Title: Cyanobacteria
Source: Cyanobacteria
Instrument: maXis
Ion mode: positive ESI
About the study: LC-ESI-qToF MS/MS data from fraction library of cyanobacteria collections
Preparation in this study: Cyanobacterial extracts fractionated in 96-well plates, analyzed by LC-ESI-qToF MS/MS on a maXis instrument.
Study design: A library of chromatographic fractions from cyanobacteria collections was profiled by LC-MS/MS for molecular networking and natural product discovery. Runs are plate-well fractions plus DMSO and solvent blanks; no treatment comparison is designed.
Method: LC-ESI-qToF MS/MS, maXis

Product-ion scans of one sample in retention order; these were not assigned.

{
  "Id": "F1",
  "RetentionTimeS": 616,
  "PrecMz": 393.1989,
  "peaks": [[107.049, 375], [134.996, 366], [151.094, 392], [158.968, 785], [188.146, 357], [226.953, 348], [259.941, 437], [270.979, 357], [310.062, 490], [319.224, 455], [323.126, 384], [325.063, 695], [329.237, 366], [336.266, 375], [362.190, 348], [362.694, 500], [378.293, 330], [390.254, 419], [391.193, 999], [391.294, 339]]
}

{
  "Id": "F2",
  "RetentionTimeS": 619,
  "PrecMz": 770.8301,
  "peaks": [[158.963, 618], [226.951, 999], [294.939, 97], [301.048, 95], [362.846, 97], [362.927, 206], [363.005, 97], [363.923, 95], [394.217, 93], [430.914, 520], [446.323, 119], [494.907, 101], [498.901, 438], [499.904, 200], [566.891, 127], [567.881, 141], [573.182, 97], [634.872, 178], [766.552, 151], [767.505, 95], [767.549, 107], [770.831, 151]]
}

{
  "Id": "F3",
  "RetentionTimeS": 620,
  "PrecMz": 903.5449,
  "peaks": [[158.962, 86], [226.950, 999], [242.929, 95], [294.944, 135], [300.986, 115], [359.864, 97], [362.929, 88], [362.960, 115], [401.929, 123], [424.499, 97], [425.115, 97], [430.907, 307], [522.596, 97], [532.883, 97], [566.888, 126], [634.867, 132], [700.823, 88], [702.868, 187], [753.646, 90], [770.853, 123], [771.834, 88], [836.747, 99]]
}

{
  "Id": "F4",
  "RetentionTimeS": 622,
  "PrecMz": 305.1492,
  "peaks": [[126.094, 209], [148.053, 170], [158.954, 189], [189.774, 213], [238.909, 170], [303.103, 999], [303.132, 199], [303.162, 160]]
}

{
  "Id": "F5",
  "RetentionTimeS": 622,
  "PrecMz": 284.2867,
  "peaks": [[137.134, 849], [158.968, 981], [158.999, 924], [180.181, 962], [200.020, 773], [202.868, 867], [214.159, 867], [215.884, 811], [216.924, 679], [220.935, 999], [243.882, 754], [263.082, 811], [282.276, 811]]
}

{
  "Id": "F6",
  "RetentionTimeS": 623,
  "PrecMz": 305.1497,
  "peaks": [[158.964, 237], [171.092, 275], [209.867, 299], [220.932, 203], [260.901, 174], [263.243, 222], [272.078, 217], [274.143, 251], [300.164, 217], [303.105, 999]]
}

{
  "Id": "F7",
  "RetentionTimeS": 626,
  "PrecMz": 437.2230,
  "peaks": [[129.984, 451], [147.082, 439], [184.893, 573], [185.890, 548], [226.949, 634], [229.966, 658], [252.872, 475], [301.173, 427], [320.854, 390], [378.867, 439], [389.859, 451], [399.213, 439], [434.283, 999], [435.208, 609], [435.244, 804]]
}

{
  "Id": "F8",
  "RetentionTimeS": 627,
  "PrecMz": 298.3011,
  "peaks": [[84.064, 528], [116.104, 471], [158.969, 563], [159.972, 448], [175.096, 459], [184.896, 999], [185.889, 471], [196.970, 425], [226.952, 425], [227.954, 459], [238.255, 459], [250.047, 528], [253.157, 402], [257.016, 448], [258.154, 540], [279.176, 494], [283.171, 471], [296.161, 505]]
}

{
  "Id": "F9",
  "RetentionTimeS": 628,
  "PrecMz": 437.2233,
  "peaks": [[111.039, 614], [135.010, 551], [184.883, 435], [222.969, 614], [226.257, 448], [231.093, 512], [245.115, 448], [252.872, 461], [253.132, 474], [263.932, 525], [267.150, 666], [298.973, 563], [301.173, 999], [320.862, 870], [321.868, 640], [371.178, 614], [372.168, 640], [385.224, 448], [396.410, 653], [422.194, 717], [434.710, 474], [435.287, 538]]
}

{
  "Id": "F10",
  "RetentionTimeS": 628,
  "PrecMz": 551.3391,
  "peaks": [[67.061, 326], [184.887, 414], [203.175, 289], [227.201, 296], [243.131, 303], [243.960, 407], [331.180, 340], [335.253, 296], [395.872, 348], [407.206, 348], [416.870, 333], [428.343, 303], [461.264, 348], [474.928, 296], [481.259, 999], [509.307, 489], [509.341, 363], [540.335, 333], [548.591, 311], [549.353, 451], [549.563, 340], [549.616, 407]]
}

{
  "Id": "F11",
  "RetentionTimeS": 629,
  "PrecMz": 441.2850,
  "peaks": [[148.941, 428], [156.134, 381], [158.962, 428], [172.117, 371], [226.843, 362], [226.953, 609], [238.900, 438], [275.067, 428], [306.898, 295], [315.158, 428], [351.191, 390], [362.334, 323], [363.028, 399], [401.382, 514], [419.221, 333], [421.200, 352], [438.231, 999], [438.786, 552], [439.140, 399], [439.237, 780]]
}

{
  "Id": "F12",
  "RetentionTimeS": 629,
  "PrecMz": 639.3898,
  "peaks": [[158.963, 346], [226.949, 362], [254.927, 338], [262.137, 354], [265.973, 395], [294.204, 411], [295.821, 467], [301.172, 322], [301.224, 362], [401.957, 370], [430.911, 556], [432.915, 346], [444.860, 451], [459.278, 346], [461.186, 362], [558.481, 338], [569.321, 999], [574.731, 387], [590.402, 346], [617.904, 419], [635.447, 346], [637.295, 354]]
}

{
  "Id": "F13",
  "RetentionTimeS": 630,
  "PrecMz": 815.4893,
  "peaks": [[130.991, 202], [158.962, 335], [226.952, 999], [288.152, 217], [302.182, 207], [320.249, 231], [336.931, 266], [401.933, 207], [404.907, 207], [406.968, 271], [441.312, 256], [442.316, 226], [446.823, 226], [447.892, 256], [480.550, 335], [541.292, 202], [566.909, 256], [609.821, 197], [637.777, 217], [770.842, 207], [812.589, 197], [813.727, 202]]
}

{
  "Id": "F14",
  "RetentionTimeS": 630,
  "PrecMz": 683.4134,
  "peaks": [[142.980, 726], [158.963, 999], [226.984, 666], [233.112, 666], [252.872, 772], [271.080, 635], [341.362, 605], [381.342, 832], [386.881, 605], [415.874, 742], [423.253, 908], [430.916, 651], [435.224, 635], [441.303, 681], [447.934, 742], [484.969, 938], [529.305, 681], [548.918, 666], [614.480, 635], [640.625, 651], [652.387, 666], [681.414, 862]]
}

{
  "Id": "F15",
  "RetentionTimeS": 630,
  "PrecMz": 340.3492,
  "peaks": [[133.090, 999], [175.090, 555], [191.095, 888], [192.181, 729], [203.050, 793], [271.326, 713], [273.146, 682], [303.047, 571], [337.237, 618], [338.346, 603]]
}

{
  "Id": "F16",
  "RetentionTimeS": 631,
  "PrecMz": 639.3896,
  "peaks": [[158.966, 850], [179.071, 542], [219.924, 542], [221.157, 467], [226.953, 977], [227.955, 563], [230.098, 616], [283.261, 733], [300.982, 478], [301.176, 743], [363.929, 478], [393.186, 500], [430.916, 999], [485.293, 489], [498.909, 435], [513.273, 435], [570.325, 786], [578.794, 457], [599.597, 478], [621.645, 585], [635.457, 467], [637.467, 531]]
}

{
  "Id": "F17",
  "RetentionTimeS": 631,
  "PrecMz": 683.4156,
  "peaks": [[158.967, 549], [182.895, 536], [226.950, 890], [262.114, 621], [271.071, 560], [316.984, 512], [327.833, 512], [336.927, 512], [401.921, 560], [430.941, 610], [441.320, 560], [486.298, 524], [498.918, 475], [543.990, 524], [544.956, 536], [547.128, 512], [552.163, 512], [597.411, 646], [602.569, 500], [613.345, 999], [681.389, 488], [681.498, 597]]
}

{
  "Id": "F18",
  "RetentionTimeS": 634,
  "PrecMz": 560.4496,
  "peaks": [[184.890, 758], [198.109, 706], [203.907, 758], [226.958, 930], [280.151, 810], [285.080, 844], [301.183, 655], [315.225, 947], [346.886, 741], [348.174, 689], [348.226, 999], [362.927, 965], [363.150, 689], [413.265, 741], [422.227, 655], [430.917, 655], [476.947, 706], [526.498, 758], [527.321, 947], [528.775, 706], [551.342, 965], [558.449, 706]]
}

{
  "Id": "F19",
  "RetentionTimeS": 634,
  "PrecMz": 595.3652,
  "peaks": [[158.963, 360], [173.078, 486], [174.104, 240], [184.887, 349], [200.120, 311], [226.955, 382], [243.122, 268], [252.882, 246], [294.953, 289], [298.350, 273], [310.305, 268], [319.217, 284], [321.868, 235], [327.204, 229], [362.945, 393], [393.053, 257], [525.284, 999], [538.624, 262], [550.585, 240], [555.451, 235], [593.361, 366], [593.444, 437]]
}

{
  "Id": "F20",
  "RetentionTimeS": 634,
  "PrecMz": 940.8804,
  "peaks": [[158.961, 96], [226.952, 144], [227.957, 68], [247.214, 60], [265.960, 62], [283.979, 66], [294.937, 86], [362.934, 104], [378.697, 57], [385.138, 70], [430.914, 110], [441.312, 62], [492.878, 57], [520.002, 64], [522.598, 999], [523.599, 491], [523.730, 66], [525.403, 72], [536.815, 57], [708.188, 59], [719.846, 57], [733.889, 57]]
}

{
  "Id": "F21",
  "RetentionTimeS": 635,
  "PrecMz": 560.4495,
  "peaks": [[135.006, 523], [238.910, 476], [252.879, 500], [265.957, 618], [274.249, 547], [289.008, 464], [296.908, 583], [320.249, 547], [379.247, 464], [391.815, 464], [417.219, 476], [425.895, 464], [430.380, 523], [430.905, 464], [458.281, 523], [479.842, 500], [514.854, 511], [549.674, 571], [557.440, 464], [558.294, 999], [558.551, 594], [558.821, 476]]
}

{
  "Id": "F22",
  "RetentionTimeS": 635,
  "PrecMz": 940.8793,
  "peaks": [[197.977, 58], [226.951, 144], [253.068, 54], [265.959, 57], [362.926, 70], [386.980, 56], [397.219, 54], [420.883, 51], [430.906, 52], [498.919, 52], [520.586, 50], [522.599, 999], [522.658, 54], [522.710, 91], [523.598, 360], [523.670, 51], [524.598, 177], [525.398, 64], [566.903, 48], [634.858, 75], [770.848, 78], [770.896, 51]]
}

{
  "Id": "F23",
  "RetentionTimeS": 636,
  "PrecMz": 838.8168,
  "peaks": [[158.962, 109], [185.044, 71], [197.971, 71], [226.950, 999], [227.958, 103], [270.986, 83], [329.241, 80], [348.805, 77], [362.928, 164], [374.313, 74], [409.172, 71], [430.915, 137], [441.299, 97], [498.898, 196], [566.890, 205], [567.891, 83], [568.375, 74], [634.874, 93], [702.871, 105], [770.833, 84], [771.511, 103], [815.075, 74]]
}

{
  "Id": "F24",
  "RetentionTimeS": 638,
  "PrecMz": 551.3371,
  "peaks": [[90.975, 480], [121.100, 567], [158.967, 567], [188.102, 586], [199.095, 461], [226.955, 442], [252.904, 433], [259.120, 433], [265.960, 634], [271.146, 404], [305.158, 433], [323.227, 490], [331.118, 519], [340.848, 433], [359.295, 413], [442.295, 538], [451.239, 404], [472.908, 433], [481.262, 999], [482.271, 433], [548.867, 433], [549.356, 423]]
}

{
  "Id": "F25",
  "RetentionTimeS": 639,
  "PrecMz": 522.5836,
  "peaks": [[184.888, 390], [232.129, 147], [270.322, 259], [271.315, 262], [295.179, 153], [319.904, 165], [320.864, 449], [379.251, 150], [388.854, 162], [397.231, 156], [404.928, 153], [423.271, 153], [441.293, 178], [455.252, 159], [456.843, 306], [487.172, 165], [503.311, 331], [519.322, 169], [519.838, 175], [520.324, 365], [520.584, 999], [520.982, 150]]
}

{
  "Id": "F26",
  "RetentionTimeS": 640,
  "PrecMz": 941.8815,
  "peaks": [[158.964, 90], [226.949, 154], [257.093, 41], [338.925, 44], [362.926, 76], [430.920, 57], [498.915, 45], [501.020, 42], [503.022, 48], [521.569, 53], [522.464, 55], [522.596, 999], [523.602, 369], [524.599, 92], [567.901, 41], [634.887, 82], [638.930, 41], [740.888, 42], [809.871, 41], [846.732, 44], [848.824, 41], [860.993, 53]]
}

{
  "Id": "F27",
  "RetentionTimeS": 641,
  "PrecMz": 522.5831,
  "peaks": [[154.967, 350], [163.073, 368], [173.079, 318], [184.888, 394], [229.193, 337], [256.267, 312], [270.316, 606], [378.921, 325], [388.845, 312], [389.077, 362], [441.292, 687], [442.294, 674], [456.841, 587], [485.784, 318], [503.303, 537], [506.520, 362], [507.258, 400], [518.354, 356], [519.324, 325], [520.340, 562], [520.352, 475], [520.576, 999]]
}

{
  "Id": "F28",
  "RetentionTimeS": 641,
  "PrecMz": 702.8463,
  "peaks": [[90.972, 70], [154.925, 74], [158.965, 280], [226.952, 999], [227.950, 70], [294.946, 126], [354.841, 67], [362.927, 173], [363.929, 78], [378.893, 74], [401.930, 121], [419.340, 74], [430.914, 574], [431.922, 217], [438.193, 69], [498.893, 176], [566.885, 74], [575.285, 82], [579.249, 82], [633.948, 97], [636.391, 78], [699.469, 93]]
}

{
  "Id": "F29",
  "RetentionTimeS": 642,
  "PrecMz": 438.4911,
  "peaks": [[127.153, 729], [156.823, 999], [186.210, 745], [214.251, 644], [242.281, 813], [243.835, 661], [270.311, 644], [300.961, 931], [301.174, 898], [304.973, 711], [304.997, 847], [315.157, 694], [324.078, 830], [326.706, 694], [351.124, 661], [371.163, 864], [399.243, 762], [403.222, 982], [406.217, 830], [406.249, 914], [414.118, 711], [436.498, 948]]
}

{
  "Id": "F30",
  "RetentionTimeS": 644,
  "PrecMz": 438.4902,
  "peaks": [[69.013, 804], [165.013, 934], [184.889, 454], [185.892, 493], [192.117, 519], [217.102, 623], [232.975, 467], [242.290, 519], [251.121, 532], [252.878, 635], [271.149, 480], [277.306, 532], [300.973, 635], [371.165, 999], [393.123, 610], [406.221, 584], [406.683, 467], [421.208, 584], [421.371, 480], [425.282, 688], [436.229, 493], [436.303, 623]]
}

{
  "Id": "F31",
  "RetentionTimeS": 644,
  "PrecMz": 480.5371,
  "peaks": [[145.099, 98], [228.269, 217], [236.987, 106], [237.272, 75], [256.713, 70], [273.109, 82], [296.184, 77], [300.236, 98], [312.126, 73], [331.171, 73], [337.141, 95], [373.285, 68], [401.326, 73], [419.225, 79], [441.297, 999], [442.302, 376], [443.302, 147], [443.786, 73], [477.271, 70], [477.310, 70], [478.232, 174], [478.313, 141]]
}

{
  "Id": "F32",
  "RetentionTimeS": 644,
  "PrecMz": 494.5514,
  "peaks": [[158.963, 623], [164.122, 206], [199.087, 206], [225.876, 192], [226.950, 999], [257.268, 197], [270.307, 206], [310.832, 188], [315.157, 261], [334.275, 247], [355.903, 188], [362.924, 197], [369.151, 188], [388.841, 202], [390.255, 188], [453.240, 234], [463.291, 261], [490.793, 229], [491.259, 321], [491.305, 371], [492.143, 192], [492.201, 215]]
}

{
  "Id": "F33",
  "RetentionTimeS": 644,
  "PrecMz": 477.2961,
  "peaks": [[109.099, 378], [122.094, 659], [135.005, 369], [166.091, 427], [173.115, 456], [174.937, 417], [195.038, 437], [226.951, 369], [242.898, 475], [270.982, 475], [309.190, 456], [338.997, 398], [362.879, 349], [391.845, 359], [438.506, 359], [441.131, 417], [441.291, 999], [441.766, 349], [460.284, 378], [461.297, 359], [475.284, 456], [475.794, 388]]
}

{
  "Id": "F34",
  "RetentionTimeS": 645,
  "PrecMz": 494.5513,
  "peaks": [[158.965, 418], [225.993, 205], [226.951, 999], [242.245, 297], [242.278, 176], [243.252, 234], [256.259, 318], [277.104, 192], [284.295, 180], [294.925, 184], [300.213, 176], [307.219, 188], [311.178, 230], [356.914, 213], [379.149, 171], [393.206, 176], [455.315, 422], [455.367, 243], [456.135, 247], [463.262, 263], [492.301, 355], [492.541, 309]]
}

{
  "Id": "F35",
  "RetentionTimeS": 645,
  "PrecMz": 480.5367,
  "peaks": [[133.086, 83], [167.178, 77], [211.031, 62], [242.293, 60], [256.302, 75], [280.887, 59], [284.327, 65], [331.179, 62], [344.004, 63], [374.929, 69], [389.175, 66], [411.236, 56], [421.237, 57], [439.349, 60], [441.296, 999], [442.304, 164], [443.296, 63], [451.683, 59], [464.518, 69], [476.763, 59], [477.307, 122], [478.499, 63]]
}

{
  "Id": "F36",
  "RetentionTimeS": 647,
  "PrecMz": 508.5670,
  "peaks": [[102.095, 265], [158.963, 400], [182.903, 376], [185.892, 312], [226.949, 253], [256.259, 259], [285.305, 282], [306.894, 253], [311.311, 253], [327.221, 253], [335.161, 288], [354.156, 312], [416.219, 306], [433.242, 329], [437.240, 341], [441.294, 999], [442.303, 670], [448.276, 364], [505.330, 294], [505.551, 247], [506.254, 288], [506.567, 306]]
}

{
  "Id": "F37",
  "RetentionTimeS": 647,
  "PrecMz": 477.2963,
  "peaks": [[111.115, 874], [133.086, 767], [149.021, 767], [178.119, 713], [216.921, 767], [217.100, 874], [242.926, 803], [256.294, 910], [271.123, 785], [315.176, 838], [324.810, 928], [331.201, 874], [337.153, 696], [338.163, 981], [393.214, 767], [400.323, 838], [407.185, 696], [431.925, 910], [461.298, 803], [474.332, 874], [475.174, 999], [475.285, 856]]
}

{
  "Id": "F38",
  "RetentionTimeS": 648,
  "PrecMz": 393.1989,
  "peaks": [[129.995, 549], [140.993, 535], [158.964, 577], [193.042, 563], [195.127, 704], [226.957, 563], [253.064, 605], [256.961, 676], [332.854, 971], [349.168, 549], [390.270, 619], [391.205, 999]]
}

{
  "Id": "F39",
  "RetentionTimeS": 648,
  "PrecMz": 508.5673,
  "peaks": [[199.089, 354], [226.948, 240], [242.279, 280], [256.262, 479], [256.298, 274], [260.120, 303], [284.289, 257], [284.346, 303], [304.969, 263], [318.793, 245], [341.225, 240], [373.996, 268], [413.272, 263], [428.901, 251], [441.294, 999], [441.792, 411], [442.289, 365], [451.212, 268], [505.338, 257], [506.526, 280], [506.562, 468], [506.795, 343]]
}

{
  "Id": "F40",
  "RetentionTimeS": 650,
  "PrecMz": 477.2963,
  "peaks": [[135.120, 982], [141.144, 677], [177.113, 847], [238.906, 711], [242.280, 762], [243.151, 914], [244.127, 711], [271.125, 610], [283.163, 610], [308.902, 830], [336.925, 626], [338.158, 643], [339.048, 626], [339.154, 610], [385.249, 677], [424.280, 677], [433.012, 762], [441.774, 745], [460.283, 660], [471.824, 999], [474.343, 626], [475.301, 796]]
}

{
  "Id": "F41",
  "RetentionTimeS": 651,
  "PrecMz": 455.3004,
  "peaks": [[124.123, 552], [133.083, 736], [171.081, 631], [175.019, 960], [176.023, 802], [186.891, 539], [226.251, 671], [231.086, 552], [239.980, 539], [252.953, 671], [320.855, 999], [357.191, 618], [371.159, 644], [386.234, 539], [390.962, 631], [412.171, 605], [420.243, 749], [424.272, 578], [434.890, 697], [452.244, 578], [453.264, 605], [453.413, 578]]
}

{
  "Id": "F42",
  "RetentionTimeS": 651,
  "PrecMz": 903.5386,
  "peaks": [[158.963, 95], [220.124, 87], [226.950, 999], [227.957, 157], [242.922, 95], [255.158, 103], [294.939, 239], [320.860, 179], [362.863, 89], [362.924, 255], [426.871, 87], [430.914, 128], [455.324, 95], [472.283, 95], [480.535, 99], [498.901, 154], [534.978, 111], [542.735, 89], [566.877, 99], [634.868, 148], [702.861, 210], [770.856, 152]]
}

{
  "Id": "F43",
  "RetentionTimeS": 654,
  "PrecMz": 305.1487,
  "peaks": [[91.050, 209], [130.986, 287], [206.962, 263], [238.907, 365], [267.214, 281], [275.149, 209], [303.103, 365], [303.141, 999]]
}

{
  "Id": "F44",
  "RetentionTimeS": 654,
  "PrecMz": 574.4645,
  "peaks": [[132.987, 483], [157.077, 440], [232.923, 430], [243.121, 440], [265.960, 483], [301.172, 999], [304.969, 483], [361.141, 440], [362.926, 430], [441.311, 516], [441.942, 559], [442.281, 462], [485.191, 440], [492.556, 430], [517.370, 494], [541.337, 559], [555.403, 462], [556.476, 505], [571.416, 709], [571.476, 472], [572.151, 472], [572.560, 752]]
}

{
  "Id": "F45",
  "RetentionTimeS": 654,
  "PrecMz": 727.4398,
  "peaks": [[215.089, 354], [216.924, 513], [226.952, 999], [228.952, 312], [236.170, 312], [252.875, 971], [252.906, 326], [294.990, 291], [305.167, 291], [307.156, 319], [383.213, 368], [406.899, 347], [441.298, 312], [473.907, 305], [522.841, 298], [524.841, 736], [526.911, 375], [546.410, 312], [578.018, 479], [592.807, 305], [685.441, 604], [704.276, 312]]
}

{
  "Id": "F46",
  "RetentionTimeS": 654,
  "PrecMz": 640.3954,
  "peaks": [[200.953, 321], [200.987, 244], [209.032, 297], [226.949, 904], [254.279, 238], [257.133, 262], [271.152, 238], [283.259, 256], [320.850, 262], [336.935, 303], [420.224, 244], [471.497, 285], [498.900, 274], [536.896, 321], [551.811, 262], [555.234, 250], [569.309, 422], [570.330, 250], [574.475, 999], [583.957, 268], [637.565, 268], [638.680, 291]]
}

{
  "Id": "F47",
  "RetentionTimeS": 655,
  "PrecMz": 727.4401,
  "peaks": [[226.948, 999], [252.874, 592], [253.882, 400], [271.175, 352], [298.249, 368], [301.174, 416], [309.147, 448], [320.859, 384], [346.114, 376], [353.802, 464], [420.885, 352], [438.497, 352], [443.311, 360], [456.835, 360], [472.919, 384], [592.807, 423], [620.438, 360], [685.427, 735], [686.439, 615], [700.520, 400], [725.455, 344], [725.932, 408]]
}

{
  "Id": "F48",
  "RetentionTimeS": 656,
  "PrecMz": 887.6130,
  "peaks": [[158.964, 68], [161.015, 68], [167.178, 73], [209.040, 96], [210.077, 76], [226.948, 102], [362.923, 110], [386.211, 71], [397.233, 68], [430.906, 108], [441.290, 103], [451.293, 77], [455.312, 999], [455.379, 82], [456.319, 208], [459.277, 68], [466.538, 68], [469.394, 71], [502.931, 71], [683.442, 94], [785.886, 73], [846.734, 71]]
}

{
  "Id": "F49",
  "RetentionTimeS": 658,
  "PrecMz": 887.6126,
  "peaks": [[158.963, 180], [172.101, 71], [226.952, 252], [231.095, 67], [265.959, 75], [319.927, 87], [362.931, 135], [388.903, 69], [455.308, 999], [456.317, 533], [457.314, 101], [458.279, 66], [458.322, 119], [466.528, 66], [469.955, 71], [605.904, 71], [646.866, 69], [742.940, 80], [817.546, 90], [824.486, 77], [884.614, 77], [885.554, 87]]
}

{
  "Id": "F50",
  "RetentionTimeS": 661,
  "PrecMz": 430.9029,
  "peaks": [[87.946, 49], [103.037, 38], [109.112, 46], [149.024, 88], [158.966, 211], [159.972, 39], [226.952, 999], [227.953, 47], [252.882, 39], [265.959, 46], [294.938, 55], [320.862, 112], [362.687, 42], [362.926, 63], [385.240, 39], [389.286, 39], [413.241, 46], [415.247, 131], [427.298, 47], [429.171, 153], [429.318, 141], [429.374, 63]]
}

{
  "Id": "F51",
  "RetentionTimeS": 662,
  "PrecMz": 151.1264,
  "peaks": [[106.067, 100], [107.070, 87], [109.081, 71], [117.952, 83], [120.081, 153], [120.126, 68], [121.087, 89], [122.084, 87], [122.099, 75], [134.099, 251], [134.973, 75], [135.103, 999], [136.107, 93], [151.129, 340]]
}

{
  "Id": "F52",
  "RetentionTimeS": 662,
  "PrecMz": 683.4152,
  "peaks": [[158.968, 355], [165.052, 368], [184.917, 394], [200.956, 362], [226.949, 999], [243.954, 309], [266.931, 302], [275.097, 329], [300.996, 316], [331.176, 309], [377.137, 302], [378.902, 362], [396.283, 348], [419.238, 322], [435.208, 335], [483.861, 309], [510.248, 322], [592.818, 309], [607.421, 348], [613.348, 342], [681.401, 394], [681.480, 447]]
}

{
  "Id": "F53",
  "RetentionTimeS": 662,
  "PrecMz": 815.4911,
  "peaks": [[158.964, 379], [200.863, 389], [216.918, 407], [226.948, 999], [243.938, 416], [268.978, 398], [294.946, 379], [304.981, 453], [306.899, 490], [308.362, 490], [315.176, 435], [362.928, 740], [380.997, 426], [386.242, 407], [388.842, 453], [447.046, 407], [455.312, 444], [456.833, 564], [623.265, 398], [680.456, 389], [777.736, 407], [811.442, 416]]
}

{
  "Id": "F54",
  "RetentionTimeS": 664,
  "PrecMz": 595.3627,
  "peaks": [[158.969, 329], [184.887, 388], [215.093, 259], [218.033, 288], [226.951, 999], [258.893, 329], [282.334, 276], [294.939, 447], [359.046, 300], [388.854, 288], [456.323, 358], [481.150, 265], [496.393, 317], [508.321, 265], [513.215, 282], [524.764, 276], [525.294, 858], [534.861, 270], [538.581, 265], [553.444, 347], [554.458, 423], [593.336, 382]]
}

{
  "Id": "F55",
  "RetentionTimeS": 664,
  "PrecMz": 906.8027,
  "peaks": [[158.964, 191], [221.195, 103], [226.950, 999], [265.967, 131], [270.979, 91], [294.939, 98], [321.854, 96], [325.061, 96], [325.183, 86], [362.926, 192], [469.918, 98], [494.574, 173], [494.723, 86], [498.908, 108], [566.890, 110], [572.749, 86], [634.873, 334], [647.329, 87], [702.876, 175], [770.853, 154], [903.562, 233], [904.569, 215]]
}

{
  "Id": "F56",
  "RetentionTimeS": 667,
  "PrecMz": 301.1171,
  "peaks": [[165.015, 519], [184.881, 428], [185.884, 999], [221.112, 493], [235.210, 597], [252.865, 467], [258.889, 532], [283.176, 765], [299.144, 311], [299.189, 532], [299.348, 778]]
}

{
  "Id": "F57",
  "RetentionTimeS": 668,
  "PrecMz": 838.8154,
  "peaks": [[221.965, 103], [222.033, 110], [226.950, 999], [227.206, 217], [228.948, 101], [265.961, 273], [362.923, 293], [363.922, 116], [430.916, 464], [456.840, 134], [498.894, 152], [537.943, 125], [566.892, 549], [592.819, 114], [624.864, 110], [634.870, 181], [692.405, 110], [702.870, 399], [771.483, 157], [771.870, 116], [772.480, 137], [772.845, 112]]
}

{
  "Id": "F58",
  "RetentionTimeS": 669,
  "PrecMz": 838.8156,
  "peaks": [[158.964, 80], [180.959, 106], [226.950, 999], [270.219, 69], [316.240, 70], [362.925, 158], [401.920, 89], [425.217, 68], [427.279, 68], [430.914, 221], [431.925, 70], [470.927, 80], [497.874, 73], [498.901, 109], [566.885, 375], [608.898, 69], [634.878, 250], [673.891, 93], [702.862, 243], [702.928, 113], [770.855, 75], [771.474, 102]]
}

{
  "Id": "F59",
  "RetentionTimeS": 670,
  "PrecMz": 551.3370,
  "peaks": [[72.084, 76], [215.083, 75], [265.960, 76], [279.072, 76], [285.086, 69], [296.352, 87], [298.160, 78], [441.213, 99], [442.226, 69], [464.517, 93], [475.298, 82], [476.299, 125], [476.333, 73], [481.258, 229], [482.215, 79], [482.271, 130], [497.277, 999], [498.286, 223], [498.927, 70], [499.289, 102], [518.336, 76], [549.588, 101]]
}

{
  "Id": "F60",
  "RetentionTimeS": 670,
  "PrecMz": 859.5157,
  "peaks": [[158.965, 280], [226.950, 999], [300.956, 212], [326.882, 290], [332.277, 236], [371.131, 216], [386.294, 212], [389.854, 212], [401.924, 241], [427.276, 216], [430.909, 344], [438.501, 649], [439.504, 241], [441.298, 955], [442.307, 216], [455.306, 216], [473.842, 241], [498.906, 202], [566.894, 236], [592.812, 226], [702.878, 207], [796.344, 256]]
}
